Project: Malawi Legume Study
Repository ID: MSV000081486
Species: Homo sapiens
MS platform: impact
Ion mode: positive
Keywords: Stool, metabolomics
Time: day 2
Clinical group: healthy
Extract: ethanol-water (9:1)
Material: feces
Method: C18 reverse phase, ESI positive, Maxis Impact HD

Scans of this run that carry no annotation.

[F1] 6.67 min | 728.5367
552.400 5
551.899 11
551.397 18
378.268 15
377.265 100
375.260 8
374.759 28
374.257 53
337.203 9
243.142 8

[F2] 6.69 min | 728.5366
552.401 4
551.898 11
551.398 13
378.268 12
377.264 100
375.259 5
374.758 23
374.257 48
337.204 8
243.139 6
197.117 3

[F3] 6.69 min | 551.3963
549.423 6
548.360 6
526.073 4
394.238 4
393.232 5
386.238 5
376.267 6
375.264 24
374.758 73
374.255 100
371.226 7
367.320 5
337.205 34
319.190 4
243.141 18
206.120 13
197.118 9
133.089 6
130.999 7
121.033 7
112.032 7
79.057 5

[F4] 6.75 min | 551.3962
551.403 5
375.261 11
374.759 48
374.258 100
355.215 3
338.209 8
337.202 28
319.194 8
243.139 6
206.125 9
197.116 5
149.013 5
131.002 5

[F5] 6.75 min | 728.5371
552.402 4
551.898 10
551.397 11
378.268 15
377.265 100
375.258 4
374.758 16
374.257 28
337.204 7

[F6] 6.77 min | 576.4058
427.319 6
424.260 7
400.262 7
399.766 60
399.262 100
394.768 6
374.752 7
374.686 6
374.255 21
371.764 6
369.213 10
337.204 8
243.139 6
240.129 6
222.117 6
188.151 6
176.061 6
167.023 7
149.130 6
149.011 7
131.001 6
91.057 7

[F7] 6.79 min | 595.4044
592.500 5
513.339 4
464.159 4
337.170 3
336.185 18
335.189 100
318.185 8
317.287 3
317.175 49
317.107 4
104.108 5

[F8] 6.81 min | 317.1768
317.174 100
315.340 29
301.128 10
281.167 19
271.126 16
255.150 13
243.092 14
242.245 11
239.095 16
238.106 10
215.003 15
213.042 11
209.082 13
193.082 15
189.057 13
172.039 13
149.048 13
110.976 23
93.058 16
83.087 15

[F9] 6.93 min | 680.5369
515.898 4
515.397 7
354.268 14
353.265 100
350.759 5
350.257 11
231.142 4

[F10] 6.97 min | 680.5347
515.898 5
515.396 9
354.267 14
353.265 100
350.758 5
350.257 13
231.141 4

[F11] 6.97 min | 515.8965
515.898 5
405.237 3
388.249 3
387.242 4
370.770 7
352.254 4
351.760 4
351.258 13
350.757 54
350.257 100
331.215 10
313.203 10
233.140 3
231.143 16
223.045 16
149.011 4
131.003 6
121.033 4
112.029 17

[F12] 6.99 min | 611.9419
547.352 3
546.360 4
487.275 9
448.308 9
447.805 19
447.303 39
447.060 4
446.801 100
369.231 4
331.216 9
313.205 4
299.674 6
291.169 5
282.159 4
240.103 4
198.966 3
104.109 4

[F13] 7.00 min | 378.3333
378.330 100
376.247 9
375.462 6
361.206 8
331.210 11
329.181 7
316.131 6
311.195 6
311.166 5
282.212 6
256.228 8
231.999 7
207.123 5
197.052 9
166.090 5
155.013 8
149.020 8
129.047 5
122.105 5
95.085 6
85.030 5
82.077 7

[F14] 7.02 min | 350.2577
350.258 100
332.217 15
331.285 7
331.221 39
329.248 5
314.207 7
313.271 8
313.200 16
259.036 3
252.162 3
243.154 3
239.234 11
231.140 13
223.048 14
212.137 8
149.011 14
131.001 9
112.030 11
93.066 3
91.051 3
85.103 13
81.075 5

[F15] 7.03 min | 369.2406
369.246 4
351.257 7
350.760 25
350.256 100
331.213 20
313.211 9
295.192 4
259.732 3
231.140 5
223.052 9
167.027 3
131.001 5
112.030 4
97.102 6

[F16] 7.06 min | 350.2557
350.259 100
332.226 9
331.214 14
331.173 7
313.268 15
313.200 15
264.259 4
239.252 4
239.230 4
231.141 4
223.043 7
167.025 10
149.013 3
137.166 4
131.003 4
127.144 4
112.028 15
109.103 5
95.085 7
85.102 9
85.084 3
81.073 3

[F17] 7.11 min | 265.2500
265.253 100
248.237 7
247.237 10
223.136 8
180.152 5
166.986 4
156.996 8
153.158 5
125.094 4
112.126 10
107.087 17
97.101 21
96.080 4
95.087 14
83.087 7
81.071 7

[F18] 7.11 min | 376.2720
376.274 100
357.234 8
340.298 4
340.222 5
339.284 11
339.231 11
315.178 4
266.256 6
244.150 22
224.052 6
223.041 4
167.021 10
149.015 16
135.115 3
135.086 3
131.001 12
123.123 3
121.033 10
112.029 18
107.087 5
83.085 4
81.072 8

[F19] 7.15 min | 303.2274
303.225 100
253.109 6
176.083 4
161.092 5
107.092 4
95.086 7

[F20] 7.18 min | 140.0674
140.068 100
113.040 5

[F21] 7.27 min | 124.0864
124.088 100
123.092 17

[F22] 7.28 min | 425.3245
425.328 100
407.325 5
396.213 4
382.195 4
373.240 5
367.286 11
352.299 6
351.278 11
349.256 4
345.224 4
334.285 6
333.276 38
314.867 4
277.217 5
235.202 4
202.075 3
195.127 3
184.952 4
183.115 4
179.137 5
175.098 6
80.934 4

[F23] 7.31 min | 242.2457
242.245 100
218.886 8
187.997 6
150.973 7
86.974 5
85.103 7

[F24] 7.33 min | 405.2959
405.294 100
402.794 11
402.764 6
394.332 4
393.682 6
386.224 4
383.138 6
370.244 4
356.062 6
333.209 3
313.137 4
308.908 6
308.196 4
264.237 4
264.121 5
205.126 4
200.955 6
184.071 11
169.029 3
121.103 4

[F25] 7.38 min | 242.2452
242.249 100
200.145 7
184.941 5
184.888 6
158.979 6
152.079 8
85.105 11

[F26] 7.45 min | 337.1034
337.102 100
335.274 5
335.216 2
332.215 3
331.213 10
313.201 9
312.239 4
311.117 3
303.238 11
295.199 3
271.115 2
270.141 4
253.221 3
249.088 3
236.124 2
234.216 2
229.079 4
210.085 3
184.883 3
182.891 4
123.118 2
119.086 3

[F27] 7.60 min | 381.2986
381.295 100
379.277 12
359.185 17
358.197 12
357.196 19
339.183 8
338.339 20
337.175 11
314.150 7
238.061 5
213.038 6
211.077 9
198.996 7
195.065 7
191.000 8
189.004 9
181.048 7
177.010 8
159.040 6
142.997 6
141.990 8
109.100 5

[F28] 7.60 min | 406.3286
406.331 100
404.218 3
399.303 3
398.341 3
363.136 3
361.323 15
360.326 27
358.232 4
350.015 3
339.213 8
321.188 3
311.389 3
282.080 3
281.070 2
264.261 3
257.047 3
221.076 3
208.144 3
189.004 3
184.075 10
99.120 5
85.101 4

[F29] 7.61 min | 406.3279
406.327 100
368.394 5
364.747 6
362.714 5
361.405 6
360.320 11
358.744 6
357.234 5
349.270 5
348.733 7
346.755 5
339.220 7
322.951 8
317.187 5
301.129 5
285.265 7
265.271 5
264.271 18
242.850 6
208.896 5
184.075 11
177.163 7

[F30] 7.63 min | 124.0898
124.087 100
115.960 6
84.057 5
83.059 6

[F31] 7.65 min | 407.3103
407.312 100
405.355 6
398.842 4
393.294 5
366.256 5
335.767 8
333.274 6
264.268 7
261.148 4
254.143 8
230.136 4
229.086 6
226.117 4
221.103 4
208.994 6
195.093 6
184.073 8
148.988 5
140.984 5
137.099 4
123.118 6
119.070 7

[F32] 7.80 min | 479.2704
479.268 100
477.335 5
477.206 4
476.272 8
475.977 9
463.858 4
422.221 6
421.183 5
384.925 6
341.314 18
276.924 5
271.974 6
269.916 8
197.141 6
196.984 8
184.885 5
179.974 6
154.996 7
129.063 6
80.953 6

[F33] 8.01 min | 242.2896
149.083 85
115.966 85
113.126 100
85.100 77

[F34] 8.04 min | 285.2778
285.277 100
283.739 6
279.899 11
262.902 8
261.896 9
251.906 6
244.133 10
228.892 8
216.916 9
210.877 6
177.159 8
154.130 6
145.123 10
135.115 7
117.960 7
113.132 8
111.117 6
103.085 16
97.063 8
85.104 11
83.088 8
82.948 6

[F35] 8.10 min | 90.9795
89.006 19
88.006 100

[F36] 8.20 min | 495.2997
495.304 100
492.534 6
456.748 5
449.940 5
404.766 7
357.906 5
355.149 5
336.827 5
310.836 6
282.816 5
243.854 5
233.223 5
190.894 5
184.983 5
184.074 11
173.018 6
167.180 5
158.963 6
122.037 6
99.084 7
98.984 6
97.067 9

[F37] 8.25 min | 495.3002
495.301 100
487.886 3
473.749 3
407.148 4
405.239 5
378.824 3
342.729 3
331.119 3
329.100 3
320.852 3
302.820 3
297.214 3
245.850 3
244.051 5
226.951 6
216.918 3
190.969 4
184.074 4
117.089 3
104.110 3
90.978 4
83.087 5

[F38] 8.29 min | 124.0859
124.087 100
116.972 4
97.030 3
86.044 6
83.065 3

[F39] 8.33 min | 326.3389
326.339 83
324.315 7
308.286 5
293.247 6
285.299 22
284.294 100
282.080 6
271.120 6
266.285 5
263.882 6
261.898 16
251.903 12
246.911 6
245.878 5
243.879 5
235.894 6
184.892 36
158.961 6
149.138 10
125.018 6
90.975 14
85.099 6

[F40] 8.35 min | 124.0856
124.086 100
83.064 3

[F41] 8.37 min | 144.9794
144.981 19
137.981 4
131.960 18
121.966 100
103.954 5
84.963 5

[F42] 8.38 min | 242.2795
242.282 100
197.068 14
184.891 16
133.983 9
130.969 6
86.104 7
85.101 9

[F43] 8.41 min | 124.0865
124.087 100
110.046 1

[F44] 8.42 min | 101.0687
98.012 100
97.009 92

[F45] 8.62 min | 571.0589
571.052 100
569.554 12
569.197 6
568.570 12
533.066 9
505.322 7
424.727 7
410.171 8
402.727 7
400.897 7
400.800 7
382.014 9
357.880 7
336.925 7
294.995 6
285.262 7
284.809 7
239.103 10
200.950 15
182.014 6
160.974 6
80.952 14

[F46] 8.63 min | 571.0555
571.050 100
568.575 14
556.194 8
555.408 9
533.356 7
525.197 9
490.299 7
446.712 6
354.995 7
345.777 6
340.293 7
336.918 8
313.327 10
313.196 8
285.820 8
282.839 9
282.293 7
226.955 8
217.891 6
215.148 8
184.888 15
128.025 11

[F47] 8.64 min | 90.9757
88.006 100

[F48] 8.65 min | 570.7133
570.716 100
568.563 24
554.575 9
553.649 8
505.913 8
436.782 10
421.708 9
402.719 8
391.262 8
384.773 10
334.039 7
317.876 8
312.307 9
300.294 7
297.277 7
284.815 12
284.278 7
252.862 8
238.895 7
216.920 15
191.901 9
171.121 8

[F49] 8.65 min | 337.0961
332.107 62
321.333 76
310.309 49
308.062 100
284.292 89
252.241 89
203.055 51
184.887 65

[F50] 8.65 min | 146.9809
146.980 33
133.958 13
131.061 9
130.084 6
123.964 100
122.967 4

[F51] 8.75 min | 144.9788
144.982 19
131.961 12
122.965 3
121.966 100

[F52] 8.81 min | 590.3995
590.399 100
588.551 49
587.549 95
587.471 6
577.174 4
576.571 6
564.529 4
491.243 4
419.166 4
352.811 4
310.306 5
284.948 4
284.809 8
264.265 5
256.959 4
244.166 3
235.001 3
226.952 4
216.920 8
184.884 7
140.068 4
131.081 4

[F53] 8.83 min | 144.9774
131.962 13
121.966 100
117.975 5

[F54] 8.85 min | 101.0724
101.072 100
98.008 12
89.004 7

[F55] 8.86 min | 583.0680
581.395 46
446.707 40
435.158 31
326.873 26
310.839 32
299.133 100
250.856 27
248.864 48
247.826 35
243.939 67
227.810 36
215.148 32
190.902 41
184.888 69
175.132 30
170.193 33
147.119 28
117.092 87
117.075 26
107.960 25
107.027 27
80.950 85

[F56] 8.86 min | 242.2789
242.281 100
233.913 8
227.128 5
224.122 8
216.081 4
184.884 22
151.956 4
132.960 4
121.028 6
85.104 7

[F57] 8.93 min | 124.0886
124.087 100
115.966 1
84.053 1
83.063 1

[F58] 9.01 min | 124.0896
124.087 100
107.063 1
83.063 4

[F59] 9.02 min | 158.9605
118.067 6
117.960 11
102.074 7
90.977 100

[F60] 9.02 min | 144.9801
144.981 25
131.960 14
123.966 7
121.966 100

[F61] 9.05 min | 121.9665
121.968 100
81.048 14

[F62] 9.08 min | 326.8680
309.087 5
283.142 8
282.892 6
282.815 7
282.281 6
279.899 6
263.885 6
262.875 9
261.892 22
258.884 7
258.027 6
246.882 9
232.927 6
215.090 6
212.896 7
207.118 6
203.025 10
190.901 16
158.962 80
108.985 6
98.978 8
90.978 100

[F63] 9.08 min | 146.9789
146.983 28
133.957 14
124.967 3
123.964 100
121.965 4
105.957 7
87.023 5
